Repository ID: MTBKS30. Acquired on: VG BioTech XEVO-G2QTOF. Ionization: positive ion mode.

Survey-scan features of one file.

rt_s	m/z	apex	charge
659	187.128	2.5e2	-
659	679.448	1.6e2	-
659	511.201	1.5e2	-
659	723.456	1.4e2	-
659	89.008	1.2e2	-
660	254.150	2.4e2	-
660	241.216	2.2e2	-
660	289.139	1.9e2	-
660	112.088	1.3e2	-
661	136.021	2.6e2	-
661	354.411	2.4e2	-
661	158.115	2.3e2	-
661	349.179	2.2e2	-
661	547.349	1.6e2	-
661	111.522	1.4e2	-
661	128.111	1.2e2	-
661	723.473	1.2e2	-
661	767.492	1.1e2	-
661	459.314	4.1e2	-
661	356.353	3.2e2	-
661	526.435	2.8e2	-
661	195.122	1.8e2	-
661	163.036	1.7e2	-
661	198.149	1.7e2	-
661	365.176	1.7e2	-
661	565.130	1.2e2	-
661	123.117	1.2e2	-
662	241.255	1.2e2	-
664	297.245	3.4e2	-
664	254.152	2.8e2	-
664	295.228	2.4e2	-
664	547.363	1.5e2	-
664	237.174	1.1e2	-
665	130.158	3.0e2	-
665	187.124	2.6e2	-
665	153.140	2.4e2	-
665	293.212	2.0e2	-
665	565.153	1.7e2	-
666	89.505	3.6e2	-
666	335.209	1.6e2	-
666	611.337	1.3e2	-
666	438.386	1.3e2	-
667	371.100	1.6e2	-
667	90.506	1.4e2	-
667	102.092	1.3e2	-
667	365.161	1.1e2	-
667	289.135	2.1e2	-
667	181.990	1.5e2	-
667	811.532	1.2e2	-
667	186.981	1.1e2	-
667	185.119	1.1e2	-
668	139.989	2.0e2	-
668	354.339	1.9e2	-
668	100.078	1.4e2	-
668	245.117	2.9e2	-
668	338.349	2.6e2	-
668	170.096	1.9e2	-
668	110.523	1.9e2	-
668	155.108	1.3e2	-
669	241.165	2.6e2	-
669	367.186	2.5e2	-
669	335.194	1.8e2	-
669	299.257	1.2e2	-
669	371.253	1.1e2	-
670	235.179	3.5e2	-
670	142.096	2.9e2	-
670	189.961	1.6e2	-
670	231.098	1.2e2	-
670	307.190	1.1e2	-
672	184.982	2.1e2	-
672	212.165	2.1e2	-
672	256.267	1.4e2	-
672	181.992	1.2e2	-
672	100.076	2.2e2	-
672	540.449	1.7e2	-
672	293.209	1.5e2	-
672	561.377	1.5e2	-
672	459.327	1.3e2	-
672	377.233	1.1e2	-
673	429.294	2.6e2	-
673	499.100	1.4e2	-
673	452.395	1.3e2	-
674	158.151	1.5e2	-
674	354.406	1.8e2	-
674	282.906	1.4e2	-
674	233.076	1.3e2	-
675	245.114	3.7e2	-
675	279.097	1.4e2	-
675	385.273	1.4e2	-
675	297.237	1.2e2	-
675	187.126	2.4e2	-
675	367.190	2.4e2	-
675	525.237	1.4e2	-
676	89.506	4.3e2	-
676	112.086	2.8e2	-
676	182.189	1.7e2	-
677	251.184	2.4e2	-
677	234.961	1.1e2	-
677	289.138	2.6e2	-
677	183.987	2.2e2	-
677	102.073	1.5e2	-
678	200.165	2.0e2	-
678	189.958	1.6e2	-
680	130.161	3.3e2	-
681	565.150	3.7e2	-
681	236.141	2.2e2	-
681	207.160	1.8e2	-
681	381.161	1.5e2	-
681	632.103	1.2e2	-
681	129.062	1.2e2	-
681	525.219	1.2e2	-
681	283.254	1.1e2	-
681	351.194	2.6e2	1
682	235.180	3.2e2	-
682	335.205	2.5e2	-
682	354.407	2.0e2	-
682	365.182	1.4e2	-
682	191.958	1.3e2	-
682	109.520	1.2e2	-
683	367.193	2.2e2	-
683	479.317	1.5e2	-
684	233.078	1.8e2	-
684	279.095	1.7e2	-
684	365.154	1.1e2	-
684	179.064	1.1e2	-
685	245.119	3.9e2	-
685	566.147	1.9e2	-
685	100.075	1.8e2	-
685	132.138	1.7e2	-
685	610.188	1.6e2	-
685	277.106	1.6e2	-
686	236.145	2.9e2	-
686	236.965	1.8e2	-
686	399.192	1.7e2	-
686	115.087	1.3e2	-
686	631.120	1.2e2	-
686	142.099	1.1e2	-
686	111.521	1.1e2	-
688	89.507	3.7e2	-
688	565.141	2.5e2	-
688	321.139	1.9e2	-
688	379.147	1.2e2	-
689	167.033	3.9e2	-
689	920.683	1.9e2	-
689	186.985	1.4e2	-
690	279.163	3.9e2	-
690	254.156	3.7e2	-
690	502.340	3.0e2	-
690	986.629	2.1e2	-
690	235.182	2.1e2	-
690	490.785	2.1e2	-
690	233.075	1.2e2	-
690	289.142	4.1e2	-
690	354.414	2.2e2	-
690	479.831	2.2e2	-
690	943.644	1.7e2	-
690	832.648	1.6e2	-
690	371.306	1.4e2	-
690	524.350	1.2e2	-
690	855.592	1.2e2	-
690	198.153	1.1e2	-
691	534.825	2.8e2	-
691	490.798	2.4e2	-
691	480.323	1.5e2	-
692	556.332	2.9e2	-
692	534.311	2.7e2	-
692	501.847	2.5e2	-
692	338.336	2.0e2	-
692	363.151	1.5e2	-
692	122.926	1.2e2	-
693	744.590	4.2e2	-
693	656.537	3.1e2	1
693	565.158	3.1e2	1
693	468.277	3.1e2	-
693	811.533	2.1e2	-
693	138.997	2.1e2	-
693	363.161	1.9e2	-
693	745.584	1.8e2	-
693	351.202	1.7e2	-
693	255.157	1.1e2	-
694	171.149	4.1e2	-
694	612.506	3.6e2	1
694	367.193	3.0e2	-
694	146.983	2.1e2	-
694	767.524	2.1e2	1
694	281.247	1.6e2	-
694	832.621	1.3e2	-
696	568.487	2.8e2	-
696	231.103	1.4e2	-
696	236.968	1.1e2	-
696	657.527	1.1e2	-
696	367.183	2.9e2	-
696	234.968	2.4e2	-
696	568.471	2.0e2	-
696	351.184	2.0e2	-
696	635.431	1.9e2	-
696	383.184	1.2e2	-
697	634.429	2.5e2	-
697	234.963	2.0e2	-
697	381.161	1.9e2	-
